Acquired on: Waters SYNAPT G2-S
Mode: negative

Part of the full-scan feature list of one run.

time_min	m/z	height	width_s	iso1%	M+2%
4.52	371.0613	3.1e2	16	-	-
4.52	349.8520	2.9e2	16	-	-
4.52	459.8378	2.7e2	20	-	-
4.55	335.8924	6.5e2	18	-	-
4.55	407.8480	4.3e2	21	-	-
4.57	262.8591	4.5e2	22	-	-
4.57	245.8760	2.7e2	17	-	-
4.57	193.9184	2.2e2	15	-	-
4.57	527.8263	2.0e2	20	-	-
4.57	241.9077	1.9e2	20	-	-
4.60	375.8775	2.9e2	19	-	-
4.60	261.8899	2.2e2	20	-	-
4.60	459.8274	2.0e2	18	-	-
4.62	245.8941	4.9e2	6	-	-
4.62	241.8992	4.3e2	12	-	-
4.62	321.8573	4.2e2	15	-	-
4.62	278.8531	3.9e2	19	-	-
4.62	229.8737	3.8e2	41	-	-
4.62	574.7597	3.7e2	10	-	-
4.62	218.8700	2.2e2	12	-	-
4.64	261.8495	5.1e2	62	-	-
4.64	324.8592	1.9e2	25	-	-
4.67	307.8543	6.1e2	12	-	-
4.67	1150.4709	4.1e2	9	-	-
4.67	427.8604	3.6e2	63	-	-
4.67	371.8995	1.9e2	9	-	-
4.69	248.9599	4.9e2	15	-	-
4.69	241.8847	2.5e2	16	-	-
4.69	329.8721	2.2e2	14	-	-
4.71	407.8514	4.1e2	16	-	-
4.71	157.0870	4.1e2	8	-	-
4.71	411.7912	2.4e2	26	-	-
4.73	192.9295	4.3e2	6	-	-
4.73	450.7426	3.7e2	13	-	-
4.73	146.9323	3.1e2	13	-	-
4.73	349.8505	2.6e2	9	-	-
4.73	329.8345	2.4e2	11	-	-
4.73	210.9510	2.3e2	13	-	-
4.73	211.9161	1.3e2	12	-	-
4.75	117.9290	6.0e2	46	-	-
4.75	378.9201	4.8e2	21	-	-
4.75	420.8417	4.6e2	7	-	-
4.75	415.1963	4.3e2	12	-	-
4.75	343.8054	4.1e2	11	-	-
4.75	241.9015	3.9e2	6	-	-
4.75	159.8933	3.3e2	15	-	-
4.75	237.9060	3.1e2	12	-	-
4.75	362.8142	2.8e2	9	-	-
4.75	164.9265	2.7e2	19	-	-
4.75	167.9215	2.2e2	12	-	-
4.75	217.8606	2.2e2	9	-	-
4.75	166.9095	2.1e2	13	-	-
4.75	162.8937	2.0e2	19	-	-
4.78	316.9481	2.8e2	34	-	-
4.78	213.9042	2.8e2	11	-	-
4.78	180.9111	2.5e2	14	-	-
4.78	134.8944	2.2e2	16	-	-
4.78	328.9010	1.5e2	16	-	-
4.80	271.8741	6.1e2	14	-	-
4.80	185.0272	4.4e2	5	-	-
4.80	397.8605	3.3e2	33	-	-
4.80	475.8410	2.8e2	32	-	-
4.80	469.8203	2.5e2	13	-	-
4.80	459.0197	2.1e2	5	-	-
4.80	102.9330	2.0e2	5	-	-
4.82	261.8511	6.4e2	6	-	-
4.82	310.9314	5.9e2	14	-	-
4.82	385.8728	5.1e2	43	-	-
4.82	196.9133	3.4e2	19	-	-
4.82	96.9596	3.2e2	15	-	-
4.82	1094.5307	3.0e2	23	-	-
4.82	285.9089	2.8e2	16	-	-
4.82	231.0690	2.6e2	9	-	-
4.82	483.7816	2.6e2	9	-	-
4.82	129.9366	2.4e2	6	-	-
4.82	245.8776	2.2e2	6	-	-
4.84	246.8870	3.9e2	10	-	-
4.84	186.9304	3.1e2	19	-	-
4.84	506.7706	2.9e2	11	-	-
4.84	372.8997	2.8e2	10	-	-
4.84	378.9158	2.8e2	11	-	-
4.84	459.8329	2.5e2	23	-	-
4.86	340.8660	3.6e2	37	-	-
4.86	307.8898	3.5e2	19	-	-
4.86	388.8014	3.3e2	12	-	-
4.86	615.2409	2.0e2	10	-	-
4.88	1067.5051	4.3e2	10	-	-
4.88	272.8832	3.4e2	20	-	-
4.96	1135.4843	4.7e2	10	-	-
5.00	1129.4544	4.8e2	13	-	-
5.03	268.8658	2.8e2	21	-	-
5.07	1098.5476	6.1e2	16	-	-
5.07	1097.5311	4.9e2	7	-	-
5.09	241.8835	4.2e2	38	-	-
5.09	1147.5252	3.4e2	12	-	-
5.09	307.8530	3.0e2	8	-	-
5.09	397.8599	2.8e2	11	-	-
5.11	427.8579	2.5e2	5	-	-
5.11	496.7805	1.9e2	28	-	-
5.13	1079.5904	4.9e2	7	-	-
5.13	173.8706	4.4e2	26	-	-
5.13	218.9818	3.2e2	34	-	-
5.13	186.9270	2.4e2	9	-	-
5.13	309.8534	1.7e2	10	-	-
5.16	240.9083	5.8e2	15	-	-
5.16	237.9080	5.5e2	19	-	-
5.16	311.8337	4.9e2	30	-	-
5.16	297.8981	2.7e2	13	-	-
5.16	227.8848	2.0e2	21	-	-
5.16	156.8933	1.8e2	22	-	-
5.18	211.9088	6.2e2	28	-	-
5.20	407.8486	5.5e2	10	-	-
5.20	216.8528	3.1e2	12	-	-
5.20	340.8657	2.1e2	10	-	-
5.20	328.9014	2.1e2	8	-	-
5.24	261.8467	2.4e2	8	-	-
5.24	492.8023	2.1e2	19	-	-
5.24	445.8308	1.8e2	18	-	-
5.26	278.8549	3.8e2	14	-	-
5.26	1032.5268	3.6e2	13	-	-
5.26	164.9267	3.5e2	93	-	-
5.29	397.8621	3.2e2	10	-	-
5.29	379.8204	2.4e2	10	-	-
5.29	341.8613	2.2e2	13	-	-
5.29	196.9828	2.2e2	18	-	-
5.31	556.7578	2.4e2	13	-	-
5.31	446.7652	1.5e2	17	-	-
5.35	229.8740	4.9e2	51	-	-
5.35	148.8999	3.5e2	9	-	-
5.35	357.8324	3.4e2	22	-	-
5.35	287.8911	2.7e2	21	-	-
5.35	411.7891	2.7e2	25	-	-
5.35	256.8458	2.2e2	10	-	-
5.35	206.9701	2.1e2	10	-	-
5.35	244.8890	2.0e2	9	-	-
5.35	186.9328	1.6e2	14	-	-
5.37	369.0460	6.3e2	24	-	-
5.37	143.9348	4.1e2	19	-	-
5.37	180.9116	2.9e2	19	-	-
5.37	492.8067	2.8e2	22	-	-
5.37	245.8567	1.8e2	10	-	-
5.39	301.0609	3.9e2	11	-	-
5.39	437.8489	3.5e2	20	-	-
5.39	459.8364	2.6e2	13	-	-
5.41	149.9079	6.4e2	6	-	-
5.41	239.0899	5.6e2	10	-	-
5.41	362.0300	3.8e2	9	-	-
5.41	102.9485	2.8e2	20	-	-
5.41	287.8879	2.8e2	12	-	-
5.41	333.8148	1.9e2	15	-	-
5.43	391.0274	3.1e2	19	-	-
5.43	307.8593	3.1e2	16	-	-
5.43	178.9471	2.8e2	9	-	-
5.43	233.9289	2.6e2	7	-	-
5.45	310.9290	5.2e2	34	-	-
5.45	365.8815	3.8e2	8	-	-
5.45	475.8334	3.1e2	7	-	-
5.45	459.8281	2.9e2	11	-	-
5.45	146.9244	2.1e2	11	-	-
5.45	481.2979	2.1e2	7	-	-
5.45	210.9496	1.9e2	6	-	-
5.47	245.8595	3.5e2	51	-	-
5.47	865.4050	2.8e2	7	-	-
5.49	279.8562	6.0e2	6	-	-
5.49	290.8843	5.2e2	23	-	-
5.49	236.9290	3.2e2	20	-	-
5.49	324.8616	2.7e2	23	-	-
5.49	341.8279	2.2e2	10	-	-
5.49	176.9585	1.8e2	7	-	-
5.51	321.8560	5.4e2	12	-	-
5.51	173.8718	4.7e2	8	-	-
5.51	152.9208	2.7e2	13	-	-
5.51	256.9536	2.3e2	11	-	-
5.53	378.9166	4.2e2	25	-	-
5.53	192.9288	3.8e2	41	-	-
5.53	245.8920	2.7e2	17	-	-
5.53	354.8292	2.2e2	11	-	-
5.55	150.9156	4.3e2	55	-	-
5.55	391.8378	3.4e2	11	-	-
5.55	135.9017	2.5e2	33	-	-
5.55	217.8583	2.4e2	10	-	-
5.55	184.8763	2.3e2	17	-	-
5.55	102.9704	2.3e2	21	-	-
5.55	371.9016	2.2e2	13	-	-
5.55	574.7631	2.1e2	12	-	-
5.57	184.9500	4.7e2	18	-	-
5.57	493.2263	3.7e2	11	-	-
5.57	375.8728	3.4e2	6	-	-
5.57	272.8820	3.4e2	16	-	-
5.57	187.9416	3.2e2	13	-	-
5.57	114.9883	1.7e2	16	-	-
5.57	312.8336	1.7e2	11	-	-
5.57	435.8578	1.5e2	12	-	-
5.57	325.8569	1.3e2	7	-	-
5.59	177.9027	3.3e2	38	-	-
5.59	118.9269	3.0e2	26	-	-
5.59	230.9549	2.8e2	20	-	-
5.59	196.9119	2.7e2	17	-	-
5.59	191.9173	1.8e2	16	-	-
5.61	361.8081	4.1e2	17	-	-
